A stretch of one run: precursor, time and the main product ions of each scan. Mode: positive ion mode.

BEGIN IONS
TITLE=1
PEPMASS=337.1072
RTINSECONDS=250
337.1045 999
335.2190 113
335.1761 12
277.1778 10
299.1988 8
134.0443 8
92.0607 7
223.1510 7
277.2129 6
278.9008 6
101.0203 6
282.0236 6
177.0737 6
97.0399 5
END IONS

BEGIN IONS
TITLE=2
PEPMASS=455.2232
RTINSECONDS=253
455.2250 999
453.2718 49
453.2464 42
453.1719 41
282.2384 39
227.1252 33
307.1597 31
211.1735 29
308.1727 29
417.1185 27
390.2087 26
118.0839 25
284.1771 25
381.1881 25
END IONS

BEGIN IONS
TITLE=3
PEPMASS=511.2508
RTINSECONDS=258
511.2536 999
509.2295 200
509.3072 139
238.1167 113
227.1138 97
285.1000 97
250.0714 91
339.6818 89
252.0930 81
485.1336 81
508.2963 81
158.0587 73
231.0394 73
185.1345 71
END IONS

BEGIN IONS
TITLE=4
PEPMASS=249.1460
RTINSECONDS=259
249.1444 999
238.8656 105
109.1005 99
195.0870 99
201.0796 71
217.0735 71
247.1266 60
87.0450 58
123.0391 58
144.8878 58
196.2200 58
86.1034 55
222.9544 52
165.1249 50
END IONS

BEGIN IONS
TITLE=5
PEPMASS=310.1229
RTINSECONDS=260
166.9543 999
118.0309 299
116.0166 281
223.0159 269
100.0211 246
310.1217 239
254.0584 236
293.2138 146
197.9960 95
279.0820 92
184.9673 82
291.1959 70
308.1816 69
81.0699 68
END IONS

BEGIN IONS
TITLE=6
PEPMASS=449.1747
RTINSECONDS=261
449.1773 999
276.1941 108
447.2690 80
333.0919 58
447.2216 43
407.0570 39
252.1684 39
127.0741 37
290.2297 35
139.1091 32
334.1104 32
261.1158 29
229.0015 28
273.1750 28
END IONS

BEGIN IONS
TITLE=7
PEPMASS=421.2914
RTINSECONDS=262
421.2932 999
419.2420 492
419.2696 420
403.2767 194
295.1454 134
361.2282 99
109.1056 97
419.1744 89
410.2085 77
404.2859 71
200.0326 69
206.9984 67
212.8029 67
99.0792 65
END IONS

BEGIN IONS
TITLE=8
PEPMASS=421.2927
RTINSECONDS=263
421.2903 999
419.2444 333
419.2757 317
403.2850 113
263.0424 80
245.1323 75
311.1014 73
157.1100 71
203.0864 71
95.0880 69
143.0857 66
311.1245 66
404.1463 62
251.1426 61
END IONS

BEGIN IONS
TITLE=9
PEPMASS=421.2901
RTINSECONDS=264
421.2912 999
419.2443 328
419.2840 176
419.2040 59
247.0952 52
403.2719 49
401.2168 46
261.1206 43
250.1441 39
274.1007 36
131.0874 34
245.1343 34
403.2298 34
110.1064 33
END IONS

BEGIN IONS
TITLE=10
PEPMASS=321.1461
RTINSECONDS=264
319.1491 999
321.1476 708
183.0999 155
283.1302 139
290.1403 139
186.9724 130
247.0512 123
130.9989 120
272.0843 107
277.1877 107
206.9765 101
165.1243 89
231.0925 89
238.0895 82
END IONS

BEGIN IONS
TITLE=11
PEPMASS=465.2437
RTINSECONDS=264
465.2476 999
318.1394 459
249.1063 217
463.2900 213
327.1440 172
125.0958 158
347.1994 108
463.1848 101
463.2189 101
313.1359 100
211.0752 91
315.1090 87
133.0803 82
199.0710 78
END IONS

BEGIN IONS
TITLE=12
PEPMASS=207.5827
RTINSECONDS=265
196.0774 999
181.0662 276
169.0585 220
187.0683 200
178.0647 121
107.0593 114
166.0905 114
185.0494 114
150.0725 110
105.0339 103
177.0562 103
111.0779 96
128.0639 96
116.0020 93
END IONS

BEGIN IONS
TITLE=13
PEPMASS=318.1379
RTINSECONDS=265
150.0624 999
149.0584 929
318.1363 677
281.1548 607
187.1095 345
199.0855 285
106.0372 252
181.0692 243
316.2182 201
201.0445 177
212.0774 177
263.1665 177
282.1221 173
301.2174 163
END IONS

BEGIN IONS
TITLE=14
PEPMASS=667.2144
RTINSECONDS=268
353.0988 999
337.1032 450
354.1034 216
338.1072 112
353.2257 24
355.1033 21
634.3102 15
388.2098 14
665.4092 12
245.1859 12
333.2013 12
349.1935 11
261.1156 11
335.1834 11
END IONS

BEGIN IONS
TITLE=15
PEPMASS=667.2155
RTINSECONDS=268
353.0995 999
337.1045 529
354.1030 177
338.1066 100
353.2288 73
355.1042 47
335.1884 36
665.3318 30
339.1090 30
354.2319 29
337.0526 26
387.2030 24
664.4157 23
351.2068 22
END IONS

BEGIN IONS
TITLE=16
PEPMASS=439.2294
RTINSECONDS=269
439.2301 999
397.2809 110
247.0983 96
339.1822 92
267.1112 69
436.2764 69
147.1082 62
287.1098 62
259.1219 60
167.0751 57
261.0420 57
379.7005 57
437.2254 57
437.2675 57
END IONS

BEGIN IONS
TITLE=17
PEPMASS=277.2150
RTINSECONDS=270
277.2163 999
93.0697 183
105.0338 143
149.1335 120
121.1015 115
159.1156 105
164.1168 100
95.0851 98
120.0807 95
141.0913 95
175.1470 95
137.1340 83
109.0995 80
161.1354 80
END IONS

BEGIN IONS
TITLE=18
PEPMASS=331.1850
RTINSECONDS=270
331.1884 999
149.0592 948
165.0532 197
121.0305 142
105.0358 95
111.0166 71
170.1147 69
158.1203 67
125.1198 65
186.0376 61
301.0814 61
273.0974 57
111.0812 55
213.0807 55
END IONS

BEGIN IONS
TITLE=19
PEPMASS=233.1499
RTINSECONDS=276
233.1517 999
145.0269 103
184.0268 103
213.1112 103
176.9110 97
105.0327 94
191.0612 91
107.0856 85
221.1215 79
121.1026 70
79.0539 67
134.0936 67
207.0132 67
137.0223 64
END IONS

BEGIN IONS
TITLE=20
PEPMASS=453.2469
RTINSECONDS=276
453.2432 999
451.2659 370
451.2279 264
205.2305 121
451.1870 119
214.1730 99
299.1678 97
362.1308 97
177.1158 94
233.0816 94
249.1888 85
189.1611 73
200.0447 73
340.2792 73
END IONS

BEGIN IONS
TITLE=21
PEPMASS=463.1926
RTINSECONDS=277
463.1938 999
347.1155 174
461.2495 103
182.0834 48
259.0529 44
125.0953 40
193.1244 40
233.0722 38
123.0401 36
81.0688 34
120.0505 34
137.0947 34
418.3461 34
192.0722 32
END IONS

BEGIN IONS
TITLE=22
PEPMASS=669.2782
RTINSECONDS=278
669.2699 999
609.2568 408
169.0996 294
549.2322 202
227.1449 186
610.2484 184
337.1030 168
369.1664 106
489.2060 96
429.1857 93
141.0682 90
296.6742 71
365.1248 70
291.1139 66
END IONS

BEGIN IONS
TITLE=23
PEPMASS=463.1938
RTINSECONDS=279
463.1949 999
347.1073 109
461.2873 54
461.2181 36
345.0585 32
307.1599 31
460.2623 31
265.1404 30
365.1674 29
424.6976 27
137.0956 25
252.1585 25
292.2219 25
253.0688 24
END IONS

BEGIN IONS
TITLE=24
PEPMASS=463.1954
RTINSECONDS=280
463.1942 999
461.2387 92
461.2792 80
347.1130 67
233.0808 60
347.1409 41
139.1149 39
162.0655 34
163.0362 32
363.1753 29
273.1036 28
390.1192 28
206.0578 27
245.1166 27
END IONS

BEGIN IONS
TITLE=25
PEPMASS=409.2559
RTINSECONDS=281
409.2559 999
407.2338 289
249.1487 146
88.8727 139
357.2761 133
393.2490 133
149.0950 129
407.1990 126
298.0576 123
352.6552 116
165.1217 110
269.0380 110
306.2108 110
207.1366 106
END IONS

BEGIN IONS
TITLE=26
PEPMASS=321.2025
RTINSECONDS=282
321.2017 999
319.1861 298
305.1649 68
125.1170 42
75.0455 38
82.0751 36
175.0996 35
253.1769 35
225.0723 34
191.1404 33
179.0685 32
204.0999 32
279.0746 32
298.1564 30
END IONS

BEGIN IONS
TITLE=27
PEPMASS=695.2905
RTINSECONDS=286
695.2893 999
635.2625 228
693.4423 149
337.1104 147
365.1346 147
147.0778 145
693.3702 145
184.0765 120
253.1425 95
152.0667 93
410.0960 93
381.1844 88
636.2876 88
109.0666 86
END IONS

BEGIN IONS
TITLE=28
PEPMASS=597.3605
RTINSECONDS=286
597.3628 999
595.3528 307
594.3422 164
322.9320 135
97.0987 118
177.0809 118
199.0689 107
379.2156 102
133.0902 97
191.1058 95
325.2020 92
291.1561 89
143.1030 87
176.1403 84
END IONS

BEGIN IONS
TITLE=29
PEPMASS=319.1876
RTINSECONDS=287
319.1853 999
247.0939 58
297.0211 47
317.1272 46
91.0521 42
213.0392 41
211.1603 40
278.0335 39
262.1145 38
257.1477 36
95.0504 35
129.0493 35
139.0042 35
143.1116 35
END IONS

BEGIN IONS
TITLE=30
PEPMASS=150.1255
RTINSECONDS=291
150.1269 999
135.1028 133
105.0325 89
136.1021 20
131.0947 20
81.0713 13
137.0533 13
106.0368 13
83.0486 12
95.0486 10
121.0255 10
122.0981 9
END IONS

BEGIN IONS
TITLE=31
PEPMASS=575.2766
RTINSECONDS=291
337.1070 999
261.1117 691
575.2776 509
573.2969 247
365.1346 220
555.3452 166
555.3146 157
556.3354 152
227.1284 149
338.1086 147
413.2115 118
507.6982 113
259.0930 108
369.2244 108
END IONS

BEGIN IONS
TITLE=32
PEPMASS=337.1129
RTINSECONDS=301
335.2192 999
248.1722 49
195.1050 46
317.2032 42
288.1100 39
245.8908 38
END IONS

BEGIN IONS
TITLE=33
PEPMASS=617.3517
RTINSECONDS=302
429.2426 999
415.2462 808
617.3468 797
261.1095 786
337.1024 786
614.3398 776
615.3428 659
227.1283 617
581.3255 584
599.3363 563
615.8273 521
289.1348 468
615.1281 446
615.3958 425
END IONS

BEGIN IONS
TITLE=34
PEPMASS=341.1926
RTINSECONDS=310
341.1930 999
163.0737 163
339.1121 97
105.0300 34
119.0861 24
325.2345 20
260.1197 20
285.1265 19
339.2405 19
153.1080 18
282.1302 18
174.9909 17
183.1181 17
243.2040 17
END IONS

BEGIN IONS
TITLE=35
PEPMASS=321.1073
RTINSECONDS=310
321.1105 999
81.0695 112
89.0189 107
153.0895 102
125.0455 100
111.1181 95
283.0856 92
319.1917 89
231.0659 84
259.1638 79
152.0574 74
232.2028 72
253.1403 72
302.8763 72
END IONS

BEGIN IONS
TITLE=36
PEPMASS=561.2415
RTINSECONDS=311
559.3259 999
561.2445 889
505.3239 771
501.2238 646
447.2751 529
445.2437 389
531.3319 382
345.2020 374
501.2825 374
347.2189 360
489.2778 360
111.0816 338
275.1650 323
443.3170 323
END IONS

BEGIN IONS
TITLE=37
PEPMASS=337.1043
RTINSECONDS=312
337.1036 999
335.2179 482
195.0988 9
335.1345 8
186.2407 7
317.2036 6
151.0916 6
188.1654 5
145.0954 5
247.1012 5
END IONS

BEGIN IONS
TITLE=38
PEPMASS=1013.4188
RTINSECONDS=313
1013.4252 999
713.3104 120
167.0841 115
391.2277 109
954.4056 109
953.4058 96
893.3761 95
653.2939 88
833.3748 88
654.3032 71
533.2644 61
462.7240 59
331.2029 58
1011.4643 55
END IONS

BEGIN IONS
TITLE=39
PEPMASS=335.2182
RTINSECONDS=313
335.2182 999
195.0989 8
END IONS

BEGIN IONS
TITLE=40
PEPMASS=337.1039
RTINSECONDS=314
337.1039 999
335.2191 380
END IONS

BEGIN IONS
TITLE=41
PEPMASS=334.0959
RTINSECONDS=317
149.0593 999
334.0961 151
150.0625 135
105.0332 84
215.0224 20
197.0120 17
179.0002 11
END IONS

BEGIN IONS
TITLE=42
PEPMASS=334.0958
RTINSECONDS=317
149.0590 999
334.0961 218
150.0623 126
105.0333 104
215.0220 33
197.0118 27
151.0641 14
179.0016 13
285.0644 10
END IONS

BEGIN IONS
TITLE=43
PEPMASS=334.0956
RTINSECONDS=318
149.0592 999
334.0960 269
150.0622 127
105.0334 108
215.0218 51
197.0123 36
179.0013 18
285.0644 17
160.9894 12
151.0635 10
END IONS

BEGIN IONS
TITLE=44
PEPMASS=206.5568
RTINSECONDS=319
105.0331 999
197.0119 260
204.0535 209
150.9828 150
195.0493 148
160.9897 130
179.0017 120
106.0379 119
198.0205 81
195.0055 68
132.9729 66
181.0101 64
166.1019 53
137.0141 46
END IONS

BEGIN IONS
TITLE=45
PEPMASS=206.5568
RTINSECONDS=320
105.0335 999
197.0117 690
195.0506 334
204.0531 133
178.9986 124
166.0950 106
165.1147 92
88.0369 86
163.0790 72
182.1277 72
200.9813 72
95.0485 68
168.9958 68
81.0348 65
END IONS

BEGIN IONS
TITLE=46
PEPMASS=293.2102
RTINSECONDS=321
293.2126 999
193.1220 166
95.0485 140
182.1302 126
109.0997 120
120.0236 120
161.1349 120
165.1281 108
125.0943 105
97.0299 96
109.0468 88
107.0853 82
93.0690 79
149.1339 79
END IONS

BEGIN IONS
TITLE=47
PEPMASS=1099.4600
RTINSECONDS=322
1099.4572 999
1039.4353 215
979.4201 72
920.3998 60
919.3875 54
337.1050 51
1040.4409 50
538.3021 46
417.2426 43
980.4152 40
227.1419 37
979.2883 36
299.1791 35
560.2613 35
END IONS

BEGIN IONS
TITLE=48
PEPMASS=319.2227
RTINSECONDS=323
319.2219 999
150.0640 192
149.0560 172
151.0639 92
317.2000 68
99.0468 65
245.2285 65
299.2647 62
149.1294 47
288.1443 47
205.1687 45
121.0631 44
173.0630 42
301.2080 42
END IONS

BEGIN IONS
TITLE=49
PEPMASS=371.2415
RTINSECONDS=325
371.2447 999
149.0559 185
189.1098 154
197.0163 127
215.0204 116
339.1566 116
227.1265 113
95.0853 106
109.1006 106
263.2523 103
351.1761 99
358.0956 99
369.2968 99
243.0322 96
END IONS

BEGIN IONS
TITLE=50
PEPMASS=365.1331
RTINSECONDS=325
365.1361 999
363.2076 47
363.2646 39
95.0861 37
295.2540 27
83.0893 27
159.1181 25
331.1867 25
155.9857 24
309.1221 23
171.1028 23
193.1155 22
318.0713 22
147.1209 21
END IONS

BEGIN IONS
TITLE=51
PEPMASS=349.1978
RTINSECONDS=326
349.1943 999
149.0609 176
121.0283 128
165.0511 77
195.1049 64
329.2159 59
233.0820 54
209.1174 53
83.0788 51
122.0324 50
107.0824 48
131.0669 48
81.0329 46
249.1422 45
END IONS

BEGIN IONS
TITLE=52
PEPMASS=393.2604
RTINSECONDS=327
393.2608 999
123.0371 49
149.0598 44
391.2313 44
245.0680 41
373.2251 33
220.1700 32
307.2145 27
157.1199 26
179.0308 26
249.1486 24
263.2165 24
303.1179 23
202.0844 23
END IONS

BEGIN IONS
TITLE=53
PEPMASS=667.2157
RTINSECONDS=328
337.1054 999
338.1063 172
373.2292 134
353.0987 116
354.0997 55
665.3732 54
391.2337 54
389.2047 53
339.2498 52
665.4674 51
355.2181 45
337.0569 44
651.3154 36
340.2525 32
END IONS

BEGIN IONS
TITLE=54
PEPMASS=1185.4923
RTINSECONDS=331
1185.4957 999
1125.4788 194
1065.4515 126
1126.4830 93
1066.4552 82
1005.4315 73
1006.4657 63
1006.4224 61
337.1068 54
1127.4661 50
563.3024 48
167.0850 46
705.3184 43
195.1129 40
END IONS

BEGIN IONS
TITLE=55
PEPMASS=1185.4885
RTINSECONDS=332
1185.4919 999
1125.4783 172
1065.4434 156
1005.4233 63
1126.5020 62
1066.4739 57
1126.4833 52
945.4276 44
765.3289 41
1006.4545 41
503.2784 39
1067.4537 37
1182.5754 37
1007.4161 35
END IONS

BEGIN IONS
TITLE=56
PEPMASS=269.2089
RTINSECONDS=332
269.2088 999
150.0520 136
139.1098 99
267.0569 87
267.1614 87
173.0914 81
174.0626 81
121.1028 78
136.1111 78
213.1116 75
237.1282 70
165.0890 64
215.0655 61
253.1727 61
END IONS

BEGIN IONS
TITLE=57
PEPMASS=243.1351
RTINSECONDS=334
243.1342 999
210.1284 74
149.0950 65
143.9973 60
175.9786 53
191.9753 44
225.1437 39
END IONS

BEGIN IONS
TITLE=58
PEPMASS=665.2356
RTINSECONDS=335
351.1198 999
337.1039 548
352.1254 208
338.1056 91
353.1264 42
663.3382 40
357.1578 34
663.4443 24
339.1172 20
322.2220 18
453.1917 16
121.0993 15
223.1412 15
458.9269 15
END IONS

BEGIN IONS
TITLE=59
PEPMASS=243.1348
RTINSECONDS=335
243.1338 999
213.1232 105
97.1049 69
190.0886 69
220.8287 69
105.0363 65
179.1825 62
81.0671 60
143.0864 55
85.1015 53
232.1460 53
162.0036 41
END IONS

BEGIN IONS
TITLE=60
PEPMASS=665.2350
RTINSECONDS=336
351.1191 999
337.1048 759
352.1232 229
338.1065 124
353.1272 55
663.3307 41
89.0601 26
339.1057 25
357.1460 25
337.2433 19
453.2379 17
227.1285 14
349.1669 12
242.1895 11
END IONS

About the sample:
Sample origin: Homo sapiens
Instrument: maXis
Preparation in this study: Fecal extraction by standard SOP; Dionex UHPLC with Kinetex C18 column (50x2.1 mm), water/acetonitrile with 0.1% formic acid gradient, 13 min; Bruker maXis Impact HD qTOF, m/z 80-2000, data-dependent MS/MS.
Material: feces
Data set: Danone fermentation study
Tags: fecal, fermentation, fermented foods
